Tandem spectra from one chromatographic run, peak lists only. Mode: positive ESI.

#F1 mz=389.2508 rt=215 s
{"peak_list": [[389.250, 1000], [387.254, 50], [373.179, 47], [369.134, 42], [343.178, 23], [339.107, 39], [319.092, 26], [310.127, 26], [306.083, 25], [286.780, 22], [264.075, 21], [257.084, 35], [251.098, 23], [249.153, 23], [234.140, 22], [227.132, 33], [210.081, 23], [207.103, 20], [189.045, 24], [149.059, 27], [146.109, 26], [125.103, 28]]}

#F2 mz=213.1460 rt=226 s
{"peak_list": [[213.145, 1000], [209.930, 71], [209.072, 71], [201.101, 96], [197.049, 87], [195.107, 68], [188.927, 68], [173.009, 87], [170.100, 99], [169.117, 93], [154.947, 84], [153.055, 102], [150.065, 161], [149.057, 71], [136.115, 93], [135.110, 112], [126.047, 81], [121.071, 78], [119.083, 84], [107.041, 90], [106.035, 90], [99.044, 71]]}

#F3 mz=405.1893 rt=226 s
{"peak_list": [[405.191, 1000], [403.208, 184], [388.205, 269], [387.199, 564], [385.226, 229], [341.165, 125], [330.098, 115], [322.108, 115], [291.121, 128], [231.135, 111], [227.126, 361], [217.140, 121], [217.102, 121], [213.114, 128], [203.129, 111], [199.096, 154], [187.099, 111], [155.046, 111], [151.081, 180], [149.090, 177], [149.057, 177], [125.059, 144]]}

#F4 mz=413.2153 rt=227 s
{"peak_list": [[413.210, 1000], [411.239, 60], [411.170, 151], [399.149, 60], [389.154, 60], [388.235, 93], [387.667, 64], [387.218, 106], [355.159, 60], [354.118, 80], [300.864, 84], [243.062, 58], [224.087, 64], [223.082, 71], [219.133, 58], [219.075, 60], [211.123, 58], [209.044, 71], [202.126, 62], [153.073, 71], [125.062, 60], [95.084, 58]]}

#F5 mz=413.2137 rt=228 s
{"peak_list": [[413.218, 1000], [411.195, 210], [411.163, 159], [397.168, 90], [375.234, 84], [359.229, 90], [286.095, 90], [275.174, 81], [238.071, 99], [237.162, 84], [212.060, 84], [207.108, 96], [197.116, 105], [181.051, 90], [180.109, 102], [149.090, 84], [149.057, 219], [130.053, 93], [121.069, 84], [99.044, 147], [93.073, 93], [92.894, 99]]}

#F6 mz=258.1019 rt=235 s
{"peak_list": [[258.101, 1000], [241.201, 77], [227.037, 77], [215.023, 160], [208.136, 74], [198.016, 117], [197.010, 145], [179.007, 111], [175.085, 98], [173.111, 77], [165.022, 83], [164.077, 403], [163.076, 659], [163.004, 65], [160.993, 157], [143.006, 138], [131.002, 83], [129.053, 74], [113.095, 74], [107.043, 71], [105.033, 403], [95.086, 108]]}

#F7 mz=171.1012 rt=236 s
{"peak_list": [[171.100, 1000], [153.091, 121], [145.017, 56], [135.077, 60], [130.059, 174], [129.054, 42], [125.096, 240], [113.061, 56], [111.044, 274], [109.100, 44], [107.082, 185], [101.024, 323], [100.044, 50], [99.085, 53], [99.045, 253], [97.102, 42], [97.065, 55], [93.070, 102], [93.031, 50], [85.065, 179], [81.070, 174], [77.040, 45]]}

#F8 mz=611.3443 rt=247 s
{"peak_list": [[611.339, 1000], [609.330, 96], [609.240, 106], [457.123, 101], [455.142, 80], [444.111, 101], [434.086, 80], [407.060, 78], [383.112, 76], [371.885, 76], [365.137, 147], [337.114, 124], [334.144, 76], [294.192, 392], [293.182, 986], [275.167, 110], [267.156, 259], [242.975, 78], [215.022, 99], [169.108, 128], [168.101, 858], [150.090, 585]]}

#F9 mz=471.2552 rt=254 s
{"peak_list": [[471.260, 1000], [469.349, 274], [469.246, 847], [468.300, 282], [396.240, 339], [392.304, 282], [379.068, 306], [355.015, 363], [301.092, 331], [301.068, 266], [271.091, 266], [264.103, 290], [262.113, 355], [261.109, 557], [245.067, 895], [238.251, 306], [235.132, 363], [233.084, 314], [227.058, 847], [201.055, 298], [189.110, 339], [176.111, 298]]}

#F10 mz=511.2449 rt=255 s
{"peak_list": [[509.315, 589], [509.271, 625], [509.213, 607], [508.263, 500], [479.245, 679], [477.139, 571], [469.000, 661], [445.226, 589], [323.150, 607], [293.132, 518], [267.125, 732], [263.010, 554], [254.026, 500], [250.195, 661], [247.249, 625], [239.127, 571], [237.073, 482], [195.086, 661], [175.029, 536], [149.066, 1000], [144.087, 482], [125.096, 518]]}

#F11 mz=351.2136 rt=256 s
{"peak_list": [[351.211, 1000], [349.207, 110], [349.151, 62], [340.145, 47], [335.158, 49], [334.204, 46], [327.978, 47], [320.987, 56], [301.926, 49], [300.022, 44], [286.106, 62], [271.138, 54], [266.142, 54], [255.094, 62], [239.101, 79], [183.100, 44], [174.991, 51], [151.099, 47], [139.040, 54], [133.105, 94], [129.049, 56], [124.077, 40]]}

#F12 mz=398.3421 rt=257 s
{"peak_list": [[398.341, 1000], [369.177, 8], [363.253, 12], [361.194, 8], [350.144, 10], [349.160, 9], [313.177, 13], [310.159, 9], [296.168, 8], [261.116, 10], [255.212, 9], [251.190, 8], [244.067, 9], [225.152, 8], [191.100, 8], [158.125, 8], [135.078, 8], [133.088, 8], [123.079, 9], [116.076, 9], [105.031, 15], [99.079, 9]]}

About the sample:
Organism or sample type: Homo sapiens
Acquired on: maXis
Material: feces
Study: Danone fermentation study
Accession: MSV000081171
